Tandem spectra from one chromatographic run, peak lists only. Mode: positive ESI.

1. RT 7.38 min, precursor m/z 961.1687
961.1616 <100> | 959.1803 <6> | 958.6908 <8> | 958.1935 <4> | 447.2880 <3> |
359.0233 <3> | 355.0703 <3> | 299.0635 <3> | 281.0505 <2> | 81.0258 <2>

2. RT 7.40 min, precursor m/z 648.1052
648.1060 <41> | 338.1043 <9> | 337.1054 <100>

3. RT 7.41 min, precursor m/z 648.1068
648.1057 <74> | 338.1069 <16> | 337.1056 <100> | 117.0864 <5>

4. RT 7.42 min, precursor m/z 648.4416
648.4434 <72> | 338.1062 <16> | 337.1049 <100>

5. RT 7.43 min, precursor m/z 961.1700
961.1646 <100> | 959.6663 <2> | 959.2540 <2> | 959.1968 <4> | 958.6976 <6> |
958.1818 <6> | 698.4300 <2> | 621.4128 <4> | 563.3808 <3> | 244.1655 <2>

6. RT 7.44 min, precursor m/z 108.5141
106.0090 <48> | 97.0056 <100> | 96.0043 <19>

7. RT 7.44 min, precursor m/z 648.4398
648.4397 <75> | 338.1083 <6> | 337.1040 <100>

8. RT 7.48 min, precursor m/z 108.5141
107.0108 <11> | 106.9556 <10> | 106.0135 <32> | 105.0095 <16> | 104.0158 <7> |
99.0111 <13> | 98.0056 <33> | 97.0048 <34> | 96.0056 <100> | 86.0065 <11>

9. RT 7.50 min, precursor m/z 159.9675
159.9650 <9> | 150.9553 <11> | 148.9755 <8> | 147.9627 <6> | 135.9724 <9> |
130.0680 <7> | 117.9751 <6> | 91.0427 <6> | 90.9713 <100> | 86.0931 <7>

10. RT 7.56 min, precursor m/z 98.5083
97.0071 <19> | 96.0053 <99> | 95.0065 <11> | 90.9422 <25> | 86.9994 <100> |
86.0025 <9> | 74.9322 <8>

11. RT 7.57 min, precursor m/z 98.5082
97.0058 <5> | 96.0056 <100> | 95.0117 <6> | 90.9442 <5> | 87.0976 <5> |
86.9991 <74> | 77.9957 <6>

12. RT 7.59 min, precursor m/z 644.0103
644.0076 <100> | 571.8207 <6> | 551.1851 <6> | 540.1712 <6> | 538.7357 <6> |
503.6796 <6> | 480.8546 <6> | 454.6507 <10> | 360.2031 <7> | 149.0542 <8>

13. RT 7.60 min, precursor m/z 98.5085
96.0052 <100> | 90.9434 <26> | 87.9944 <7> | 86.9999 <73>

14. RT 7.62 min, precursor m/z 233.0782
233.0780 <100> | 229.9515 <7> | 222.0621 <6> | 215.0274 <16> | 214.1654 <6> |
199.0237 <8> | 197.0116 <11> | 185.9727 <7> | 167.9522 <7> | 105.0313 <18>

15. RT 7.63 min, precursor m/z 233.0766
233.0776 <100> | 215.0227 <11> | 192.9847 <8> | 181.0354 <10> | 167.9496 <7> |
164.9837 <11> | 129.9749 <8> | 105.0291 <17> | 88.9462 <9> | 84.9551 <8>

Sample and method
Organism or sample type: Homo sapiens
Instrument: maXis
Dataset: DrugMetabolism
MassIVE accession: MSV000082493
